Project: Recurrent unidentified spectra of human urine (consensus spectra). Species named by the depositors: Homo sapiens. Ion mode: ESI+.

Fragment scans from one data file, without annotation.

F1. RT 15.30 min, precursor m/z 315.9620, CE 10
214.918 13
220.040 26
232.928 16
250.901 8
252.897 9
270.011 19
273.000 9
273.984 9
274.950 29
275.887 30
275.984 30
276.055 8
287.885 13
288.021 25
292.960 7
293.031 6
293.070 6
293.898 46
296.975 11
297.185 15
297.980 6
315.962 100

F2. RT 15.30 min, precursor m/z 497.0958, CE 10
109.935 1
134.083 2
141.947 2
178.227 6
271.156 1
303.992 2
321.181 2
324.239 2
339.074 3
364.271 2
381.084 6
393.084 12
395.064 3
407.063 3
411.094 6
417.083 6
421.380 2
435.095 4
448.522 2
497.095 100

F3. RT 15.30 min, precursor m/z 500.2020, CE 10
56.906 7
63.940 8
106.917 7
179.818 4
226.078 6
252.803 7
327.285 6
475.034 6
483.193 6
483.485 7
500.203 100

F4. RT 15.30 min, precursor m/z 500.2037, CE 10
74.094 2
104.983 1
112.985 1
142.069 1
178.215 3
241.808 2
312.916 1
324.171 8
336.144 2
422.253 1
472.420 2
477.106 2
479.028 2
482.111 1
500.203 100

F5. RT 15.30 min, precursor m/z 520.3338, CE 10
61.064 5
78.001 3
151.194 5
180.182 4
246.795 4
287.306 3
388.351 4
450.067 4
475.429 5
503.306 48
520.333 100

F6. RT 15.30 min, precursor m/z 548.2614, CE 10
50.946 2
140.012 1
158.050 2
194.194 2
242.931 1
274.748 2
301.802 2
318.106 2
357.686 2
396.062 2
517.284 2
529.745 2
548.261 100

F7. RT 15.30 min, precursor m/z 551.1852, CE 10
71.898 1
73.011 1
90.905 2
125.111 1
156.180 1
202.065 2
217.251 2
229.904 2
238.793 2
298.052 3
327.824 2
476.153 8
496.664 2
551.185 100

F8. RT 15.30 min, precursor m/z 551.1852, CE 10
59.091 4
76.951 6
134.885 6
166.187 6
177.018 6
217.084 7
315.122 11
351.299 3
354.109 6
417.208 6
472.948 6
476.152 10
478.380 6
490.000 6
537.282 6
551.185 100

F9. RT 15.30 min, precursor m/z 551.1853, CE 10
52.075 1
54.020 1
67.028 1
80.085 2
92.974 1
122.845 1
134.029 1
143.964 2
210.758 1
217.147 1
258.741 2
280.860 2
298.053 3
311.753 2
323.161 4
375.137 2
390.066 1
413.076 4
476.152 11
507.213 2
551.185 100

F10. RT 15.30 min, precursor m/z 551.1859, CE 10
113.118 3
129.094 3
139.826 3
162.977 3
178.227 7
203.247 3
273.220 3
273.319 3
310.072 3
315.123 5
343.114 3
357.952 3
358.960 2
364.060 3
368.039 2
395.864 3
397.360 2
414.872 3
476.152 9
480.559 3
525.211 3
551.184 100

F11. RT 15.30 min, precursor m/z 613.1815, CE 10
206.900 2
308.091 6
354.342 2
415.092 8
437.149 100
453.147 2
599.638 2
613.182 4

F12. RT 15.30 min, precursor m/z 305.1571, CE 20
305.157 100

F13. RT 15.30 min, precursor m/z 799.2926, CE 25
148.055 4
243.091 5
261.099 4
281.159 4
285.101 7
297.101 7
303.112 6
313.097 12
331.107 7
341.091 32
359.102 36
377.110 4
401.113 63
411.206 56
419.123 100
429.217 26
437.132 11
464.658 4
549.066 4
565.149 4
587.241 5
624.529 4

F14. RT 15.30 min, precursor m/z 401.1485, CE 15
152.127 3
162.178 2
171.069 2
194.008 2
207.138 5
207.941 2
213.871 2
225.111 4
225.148 3
233.975 3
238.112 2
243.054 8
243.091 8
278.823 2
285.101 8
286.757 2
341.090 12
373.119 3
378.006 3
383.139 8
383.171 2
401.149 100

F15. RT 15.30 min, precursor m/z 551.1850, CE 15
90.979 4
173.911 4
178.226 9
185.186 4
223.021 11
236.757 4
254.139 8
271.166 4
272.054 4
289.031 5
298.053 16
323.161 15
334.053 5
352.063 8
398.192 4
407.473 4
413.078 5
432.178 5
458.143 6
474.054 4
476.152 45
551.185 100

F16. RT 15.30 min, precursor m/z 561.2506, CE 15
76.951 1
180.942 1
188.989 1
194.218 1
200.805 1
221.817 1
300.954 1
310.976 1
315.157 1
427.367 1
437.447 1
452.353 2
521.041 1
561.250 100

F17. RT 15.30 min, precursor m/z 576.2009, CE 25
221.108 3
222.943 3
232.968 2
255.765 3
269.074 6
280.079 2
289.775 2
309.011 3
341.221 2
341.743 2
352.202 17
370.055 3
400.138 4
400.168 100
400.212 3
400.268 5
528.111 3
528.157 2
576.201 12

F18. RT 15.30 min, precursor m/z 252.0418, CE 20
114.067 35
137.964 8
155.975 10
163.988 25
168.161 4
179.983 6
181.999 35
182.908 5
200.919 13
205.998 17
208.014 68
210.904 10
223.905 6
226.025 5
226.943 4
228.913 35
228.926 21
229.075 7
246.924 6
250.025 11
250.214 5
252.041 100

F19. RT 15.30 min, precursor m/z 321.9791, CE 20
242.022 100
243.025 7
251.889 2
256.965 3
294.895 3
321.979 7

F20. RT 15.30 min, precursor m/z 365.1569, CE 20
87.933 1
159.117 2
178.225 4
182.868 1
186.200 1
189.090 1
210.210 1
218.958 1
223.987 1
229.999 1
232.928 2
269.190 1
305.069 2
306.031 2
322.098 1
323.080 2
324.042 5
329.212 2
342.052 2
342.095 5
351.817 1
365.157 100

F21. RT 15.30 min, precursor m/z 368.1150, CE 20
76.076 7
108.940 2
145.132 2
162.129 2
177.147 2
213.092 100
220.935 2
282.221 2
293.049 6
322.126 4
333.340 2
368.113 3

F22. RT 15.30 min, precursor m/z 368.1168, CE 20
76.076 8
84.056 3
139.066 3
139.111 3
157.123 3
182.118 4
192.102 9
213.092 100
230.163 2
249.735 3
293.049 5
299.141 3
322.128 6
368.113 5

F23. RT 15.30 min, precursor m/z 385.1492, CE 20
90.977 2
199.021 2
209.046 3
209.115 100
344.801 2
361.826 2
385.151 8

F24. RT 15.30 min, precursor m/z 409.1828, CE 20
55.054 3
84.961 2
108.071 2
175.105 2
178.226 5
181.846 3
191.107 12
193.122 9
205.122 3
233.116 18
284.837 3
336.009 2
343.018 3
351.107 5
368.392 3
368.846 3
386.273 3
409.182 100

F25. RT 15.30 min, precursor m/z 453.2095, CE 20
50.936 2
56.037 2
84.081 2
118.945 2
142.053 3
144.986 3
147.129 2
277.141 5
412.080 3
453.210 100

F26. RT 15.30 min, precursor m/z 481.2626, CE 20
54.996 1
76.988 1
119.029 2
130.944 1
153.153 1
157.120 1
198.852 1
203.157 1
211.862 2
264.917 1
282.971 1
301.766 1
305.102 3
351.024 1
379.217 1
428.373 1
433.955 1
471.088 1
481.263 100

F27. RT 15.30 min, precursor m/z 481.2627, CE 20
88.880 1
89.046 2
95.911 2
113.081 2
163.901 2
219.038 6
237.007 1
245.165 3
279.226 2
305.102 3
305.186 7
481.262 100

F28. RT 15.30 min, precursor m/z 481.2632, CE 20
66.062 2
72.938 1
80.874 2
92.092 2
99.869 2
101.052 1
117.088 2
144.945 1
180.202 2
209.997 2
249.285 2
276.733 2
341.666 2
346.054 2
356.435 2
423.436 2
481.263 100

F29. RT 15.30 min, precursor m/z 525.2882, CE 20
72.041 2
78.896 2
111.955 2
118.858 2
127.043 2
209.011 2
451.872 2
507.120 2
525.288 100

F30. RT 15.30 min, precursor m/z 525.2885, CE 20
50.940 2
73.091 3
106.142 2
109.102 3
174.212 2
178.230 3
216.952 2
260.868 3
409.005 3
416.290 3
481.810 3
525.289 100

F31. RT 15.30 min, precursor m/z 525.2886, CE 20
84.104 4
109.921 3
110.899 4
142.012 4
185.827 4
197.086 3
201.978 2
229.796 4
361.303 4
377.073 4
525.289 100

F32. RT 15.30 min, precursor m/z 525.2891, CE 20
62.092 2
91.875 2
110.052 3
114.887 3
128.938 3
182.180 3
209.114 3
269.005 3
276.765 3
296.058 3
316.115 2
430.893 3
455.914 3
464.771 3
525.288 100

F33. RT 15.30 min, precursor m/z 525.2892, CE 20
105.045 2
115.070 2
116.158 1
168.870 2
178.228 4
312.782 2
327.057 2
336.203 2
354.795 2
363.075 2
377.314 2
463.890 2
518.107 2
525.289 100

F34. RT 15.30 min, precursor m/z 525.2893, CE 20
53.038 1
55.072 1
158.157 1
169.156 1
202.928 1
212.763 2
217.168 1
232.962 2
245.927 1
265.948 2
399.846 2
400.053 1
414.674 1
449.346 2
463.258 1
501.227 2
509.607 1
525.289 100

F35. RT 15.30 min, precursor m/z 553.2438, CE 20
53.018 3
124.101 3
137.830 3
154.876 3
247.089 3
266.168 3
343.026 2
497.430 3
553.247 100

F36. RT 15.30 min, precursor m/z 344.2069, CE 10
133.086 1
267.123 1
285.133 1
327.202 8
344.207 100

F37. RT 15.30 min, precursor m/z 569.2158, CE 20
51.063 2
62.064 4
85.985 4
107.144 2
122.146 3
127.094 4
186.855 2
199.022 4
236.946 4
260.756 4
365.763 4
393.061 9
496.338 4
569.216 100

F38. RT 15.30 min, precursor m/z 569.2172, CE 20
50.017 1
63.906 1
70.908 2
98.932 2
153.877 2
170.905 2
171.918 1
249.059 2
288.295 2
294.256 2
324.089 2
331.400 2
334.753 2
385.903 1
393.060 2
481.481 1
569.218 100

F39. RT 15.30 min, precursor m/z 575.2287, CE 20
55.056 1
75.105 1
90.013 1
91.037 2
97.996 2
99.026 1
103.039 3
178.215 5
204.258 2
253.112 2
280.107 2
280.710 2
285.938 2
292.225 2
400.661 2
530.650 2
565.810 2
575.229 100

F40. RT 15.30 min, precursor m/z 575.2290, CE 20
58.962 1
77.883 2
87.921 2
103.039 3
145.156 2
171.799 1
178.228 5
183.836 1
203.107 1
212.928 1
215.751 2
399.141 2
406.782 2
476.702 2
525.963 2
575.229 100

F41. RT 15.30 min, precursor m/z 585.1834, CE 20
126.984 2
160.092 5
162.061 4
212.108 4
290.105 4
307.047 5
362.426 4
434.506 4
439.123 6
483.155 5
492.117 5
519.776 4
579.350 4
585.184 100

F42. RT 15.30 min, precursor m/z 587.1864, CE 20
60.002 5
96.010 5
103.017 6
209.114 4
213.235 5
228.822 5
304.668 6
316.781 5
353.694 4
467.651 6
484.196 6
516.118 6
535.785 5
538.920 6
552.528 5
587.185 100

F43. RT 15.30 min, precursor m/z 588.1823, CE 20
86.051 3
101.096 4
115.067 2
123.924 4
124.841 2
130.115 3
163.191 4
168.953 4
269.785 4
320.192 4
342.927 4
385.243 4
395.079 6
459.934 4
499.416 4
502.473 4
588.183 100

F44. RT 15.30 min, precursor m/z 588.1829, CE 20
63.897 3
80.879 3
104.901 2
106.016 2
138.150 3
178.228 5
192.018 2
193.075 3
212.116 3
264.078 3
283.822 3
288.233 4
290.732 4
292.181 2
303.122 3
321.286 3
411.332 3
425.169 3
455.660 3
487.260 3
501.213 3
588.184 100

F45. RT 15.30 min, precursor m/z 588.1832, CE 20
58.998 3
61.899 3
69.898 5
76.912 5
133.145 5
149.952 5
163.816 5
376.738 5
392.186 3
445.766 4
461.182 5
473.261 5
486.150 5
569.653 5
588.183 100

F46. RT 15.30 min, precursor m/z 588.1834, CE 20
85.067 2
137.977 2
151.017 3
178.228 7
214.045 3
257.053 3
278.859 3
341.804 3
355.903 3
395.079 5
446.504 3
454.262 3
588.184 100

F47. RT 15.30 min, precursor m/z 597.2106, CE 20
50.071 2
53.954 1
78.894 2
92.095 2
178.228 9
289.888 1
302.974 2
304.213 2
326.359 2
331.153 3
366.770 2
448.038 2
526.330 2
597.211 100

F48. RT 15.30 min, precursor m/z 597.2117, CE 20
68.950 1
80.095 1
88.875 1
149.887 1
204.822 1
296.919 1
421.471 1
441.163 1
466.735 1
534.720 1
542.518 2
597.211 100

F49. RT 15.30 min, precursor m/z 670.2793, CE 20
114.066 100
164.824 4
178.226 7
197.849 4
221.140 6
249.022 4
260.238 4
278.917 2
331.066 4
384.779 3
393.339 4
432.134 16
459.170 7
586.418 4
607.739 4

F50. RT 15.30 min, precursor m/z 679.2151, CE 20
66.907 4
75.989 4
76.057 4
79.027 4
118.035 3
123.051 5
186.076 28
204.087 100
259.147 4
288.125 4
318.128 3
325.795 4
386.209 5
435.524 4
488.926 5
500.571 3
516.518 4
543.402 4
566.744 5
575.366 4
656.745 4
663.488 4

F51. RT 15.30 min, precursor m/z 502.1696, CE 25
155.048 2
259.774 2
326.137 100
344.146 2
359.373 2
404.364 2
502.170 12

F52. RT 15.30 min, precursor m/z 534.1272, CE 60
67.994 4
81.050 2
85.028 5
93.066 4
96.115 3
109.065 4
137.060 100
151.075 16
178.226 4
205.079 2
226.128 3
240.118 3
273.062 3
281.212 3
293.292 3
298.988 3
308.998 4
342.955 3
463.523 4
523.520 3

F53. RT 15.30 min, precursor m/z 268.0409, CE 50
51.940 4
55.054 3
56.965 5
84.960 5
91.054 4
95.086 3
100.076 4
116.966 10
139.982 3
140.003 3
158.988 7
180.014 7
188.896 13
198.024 100
206.907 6
216.891 6
223.020 10
227.059 3

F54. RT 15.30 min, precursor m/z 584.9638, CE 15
66.895 4
72.081 4
86.097 32
123.916 4
129.990 4
174.794 5
185.165 91
186.168 7
213.160 100
214.163 10
229.757 4
245.093 4
250.183 4
326.092 4
326.244 15
370.328 3
393.217 4
408.236 4
439.328 5
514.246 12
514.580 9
584.964 30

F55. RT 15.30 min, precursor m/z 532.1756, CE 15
178.032 6
356.143 5
484.208 2
532.175 100

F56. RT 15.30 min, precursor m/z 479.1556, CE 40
141.018 6
162.100 6
188.804 5
189.091 8
197.081 21
198.084 12
203.143 6
207.102 11
208.105 11
225.080 9
227.096 6
243.091 100
261.101 56
263.060 6
270.155 5
281.070 5
285.102 12
303.051 28
304.072 6
313.097 48
331.107 16
341.092 9

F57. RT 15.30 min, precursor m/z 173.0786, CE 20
131.086 1
145.101 1
149.941 2
150.014 1
173.079 100

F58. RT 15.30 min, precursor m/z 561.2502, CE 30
107.049 3
116.062 2
137.008 3
169.104 2
228.988 2
252.944 2
267.138 2
268.142 2
288.137 2
375.280 2
383.088 2
414.456 2
484.325 2
526.922 2
561.250 100

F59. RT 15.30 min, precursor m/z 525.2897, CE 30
59.902 1
84.065 1
109.953 2
215.099 3
267.093 3
294.224 1
330.188 3
403.378 1
475.772 3
525.289 100

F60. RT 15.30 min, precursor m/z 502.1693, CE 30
173.060 2
178.228 2
280.074 3
326.137 100

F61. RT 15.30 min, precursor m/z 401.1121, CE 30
91.869 2
137.060 5
154.912 2
159.117 3
178.214 3
189.080 2
207.091 2
207.138 3
225.043 4
225.080 27
233.070 8
243.054 9
243.090 100
261.101 23
266.106 2
285.077 2
285.102 5
294.702 2
313.096 4
383.175 5

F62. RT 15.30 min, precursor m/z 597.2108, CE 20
597.211 100

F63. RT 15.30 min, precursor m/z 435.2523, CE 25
60.080 6
85.028 17
130.086 6
144.101 9
153.127 7
162.112 1
171.137 3
255.159 50
256.162 5
259.057 1
259.094 3
260.128 2
300.216 2
314.232 3
348.220 2
374.236 2
435.252 100
